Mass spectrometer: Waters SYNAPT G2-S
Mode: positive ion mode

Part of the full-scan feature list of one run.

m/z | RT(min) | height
745.660 | 13.72 | 9.1e2
173.095 | 13.72 | 8.6e2
125.092 | 13.72 | 7.9e2
770.361 | 13.72 | 7.8e2
85.108 | 13.72 | 5.8e2
313.099 | 13.75 | 7.9e2
456.222 | 13.75 | 7.7e2
417.191 | 13.75 | 7.5e2
700.625 | 13.79 | 1.4e3
548.469 | 13.79 | 1.3e3
231.154 | 13.79 | 7.8e2
458.311 | 13.79 | 7.5e2
439.377 | 13.79 | 4.4e2
551.548 | 13.82 | 1.5e3
507.407 | 13.82 | 1.2e3
677.492 | 13.82 | 1.0e3
467.315 | 13.82 | 9.9e2
209.028 | 13.82 | 8.2e2
225.129 | 13.82 | 6.8e2
252.038 | 13.82 | 5.4e2
395.253 | 13.82 | 5.3e2
594.268 | 13.86 | 1.3e3
467.411 | 13.86 | 9.3e2
777.297 | 13.86 | 8.5e2
661.520 | 13.86 | 8.5e2
427.341 | 13.86 | 8.1e2
255.052 | 13.86 | 7.3e2
510.479 | 13.86 | 7.1e2
402.390 | 13.86 | 5.9e2
416.193 | 13.91 | 1.6e3
442.337 | 13.91 | 1.2e3
95.067 | 13.91 | 9.1e2
141.004 | 13.91 | 8.8e2
656.559 | 13.91 | 7.9e2
430.124 | 13.91 | 7.5e2
121.086 | 13.91 | 7.3e2
802.691 | 13.91 | 7.1e2
746.587 | 13.91 | 7.1e2
565.385 | 13.91 | 6.9e2
311.320 | 13.91 | 6.8e2
733.623 | 13.91 | 6.7e2
113.117 | 13.91 | 5.0e2
165.090 | 13.91 | 4.8e2
176.107 | 13.95 | 1.6e3
217.137 | 13.95 | 1.4e3
204.141 | 13.95 | 1.3e3
134.082 | 13.95 | 1.3e3
179.015 | 13.95 | 1.2e3
357.097 | 13.95 | 1.2e3
661.548 | 13.95 | 1.1e3
114.111 | 13.95 | 1.1e3
702.557 | 13.95 | 1.0e3
686.557 | 13.95 | 1.0e3
391.315 | 13.95 | 1.0e3
659.532 | 13.95 | 7.5e2
681.632 | 13.95 | 7.1e2
259.211 | 13.95 | 7.0e2
327.109 | 13.95 | 6.4e2
220.173 | 13.95 | 6.2e2
409.305 | 13.98 | 1.6e3
756.612 | 13.98 | 1.4e3
253.037 | 13.98 | 1.1e3
236.186 | 13.98 | 1.1e3
758.652 | 13.98 | 8.9e2
174.103 | 13.98 | 8.7e2
169.158 | 13.98 | 8.2e2
147.078 | 13.98 | 8.1e2
135.077 | 13.98 | 7.4e2
245.170 | 13.98 | 6.9e2
183.208 | 13.98 | 6.5e2
120.064 | 13.98 | 5.9e2
193.123 | 13.98 | 5.9e2
123.076 | 13.98 | 5.2e2
313.300 | 14.02 | 1.3e3
761.633 | 14.02 | 1.1e3
371.346 | 14.02 | 9.3e2
578.293 | 14.02 | 8.6e2
495.481 | 14.02 | 5.8e2
593.561 | 14.02 | 5.4e2
446.158 | 14.02 | 5.3e2
712.665 | 14.05 | 1.3e3
481.352 | 14.05 | 1.0e3
593.414 | 14.05 | 8.7e2
889.820 | 14.05 | 8.3e2
485.295 | 14.05 | 7.7e2
579.400 | 14.05 | 6.9e2
656.602 | 14.05 | 6.0e2
282.073 | 14.05 | 5.3e2
229.138 | 14.05 | 4.5e2
699.654 | 14.08 | 1.3e3
706.570 | 14.08 | 1.2e3
225.025 | 14.08 | 1.1e3
702.270 | 14.08 | 1.1e3
551.398 | 14.08 | 9.2e2
759.667 | 14.08 | 8.8e2
382.255 | 14.08 | 8.6e2
610.234 | 14.08 | 7.2e2
181.123 | 14.08 | 6.5e2
453.394 | 14.14 | 1.1e3
760.641 | 14.14 | 1.1e3
704.610 | 14.14 | 8.1e2
707.553 | 14.14 | 7.4e2
637.468 | 14.14 | 7.4e2
687.559 | 14.14 | 7.4e2
685.262 | 14.14 | 6.7e2
341.226 | 14.14 | 6.0e2
83.067 | 14.14 | 5.8e2
668.547 | 14.18 | 1.5e3
649.176 | 14.18 | 1.1e3
677.536 | 14.18 | 9.3e2
341.046 | 14.18 | 9.2e2
647.535 | 14.18 | 7.8e2
191.145 | 14.18 | 7.7e2
397.327 | 14.18 | 6.5e2
763.612 | 14.18 | 5.6e2
322.206 | 14.18 | 5.3e2
137.118 | 14.18 | 5.0e2
714.631 | 14.21 | 1.1e3
411.343 | 14.21 | 1.0e3
736.614 | 14.21 | 8.2e2
449.420 | 14.21 | 7.0e2
705.604 | 14.21 | 6.7e2
684.633 | 14.24 | 1.3e3
591.271 | 14.24 | 1.1e3
720.574 | 14.24 | 1.1e3
762.636 | 14.24 | 9.2e2
228.251 | 14.24 | 9.2e2
723.109 | 14.24 | 9.1e2
455.374 | 14.24 | 8.6e2
607.410 | 14.24 | 7.7e2
654.655 | 14.24 | 5.6e2
233.170 | 14.24 | 5.5e2
523.380 | 14.24 | 5.5e2
187.113 | 14.24 | 5.3e2
583.516 | 14.24 | 4.8e2
670.614 | 14.28 | 1.2e3
523.514 | 14.28 | 1.0e3
605.453 | 14.28 | 9.9e2
819.430 | 14.28 | 9.1e2
427.316 | 14.28 | 8.6e2
483.370 | 14.28 | 8.4e2
740.698 | 14.28 | 7.4e2
275.186 | 14.28 | 6.6e2
469.391 | 14.28 | 6.2e2
552.550 | 14.28 | 5.5e2
329.269 | 14.28 | 4.7e2
932.838 | 14.34 | 1.6e3
565.417 | 14.34 | 1.4e3
696.706 | 14.34 | 1.2e3
565.359 | 14.34 | 1.1e3
776.295 | 14.34 | 1.0e3
568.524 | 14.34 | 9.0e2
206.156 | 14.34 | 8.9e2
702.534 | 14.34 | 8.0e2
164.131 | 14.34 | 7.7e2
628.242 | 14.34 | 7.5e2
949.816 | 14.34 | 7.2e2
250.198 | 14.34 | 7.1e2
442.340 | 14.34 | 6.8e2
471.400 | 14.34 | 5.5e2
713.391 | 14.37 | 1.6e3
677.528 | 14.37 | 1.5e3
747.613 | 14.37 | 1.3e3
473.363 | 14.37 | 1.2e3
722.610 | 14.37 | 9.7e2
544.428 | 14.37 | 9.7e2
684.259 | 14.37 | 9.4e2
717.568 | 14.37 | 9.3e2
570.469 | 14.37 | 9.1e2
122.934 | 14.37 | 8.8e2
817.706 | 14.37 | 8.7e2
693.528 | 14.37 | 7.1e2
519.223 | 14.37 | 7.1e2
350.281 | 14.37 | 7.1e2
975.839 | 14.37 | 6.9e2
745.658 | 14.37 | 6.8e2
790.665 | 14.37 | 6.7e2
778.295 | 14.37 | 6.5e2
471.323 | 14.37 | 6.4e2
841.362 | 14.37 | 6.2e2
401.298 | 14.37 | 6.2e2
232.828 | 14.37 | 6.1e2
850.321 | 14.37 | 6.0e2
313.238 | 14.37 | 5.0e2
451.207 | 14.37 | 4.7e2
341.272 | 14.40 | 1.2e3
356.099 | 14.40 | 1.2e3
216.854 | 14.40 | 1.2e3
419.351 | 14.40 | 1.0e3
691.571 | 14.40 | 9.9e2
89.066 | 14.40 | 7.9e2
503.245 | 14.40 | 7.0e2
627.269 | 14.40 | 6.9e2
311.320 | 14.40 | 5.9e2
385.204 | 14.40 | 5.7e2
225.130 | 14.40 | 4.8e2
139.925 | 14.40 | 4.6e2
670.606 | 14.44 | 1.5e3
575.145 | 14.44 | 1.5e3
675.570 | 14.44 | 1.1e3
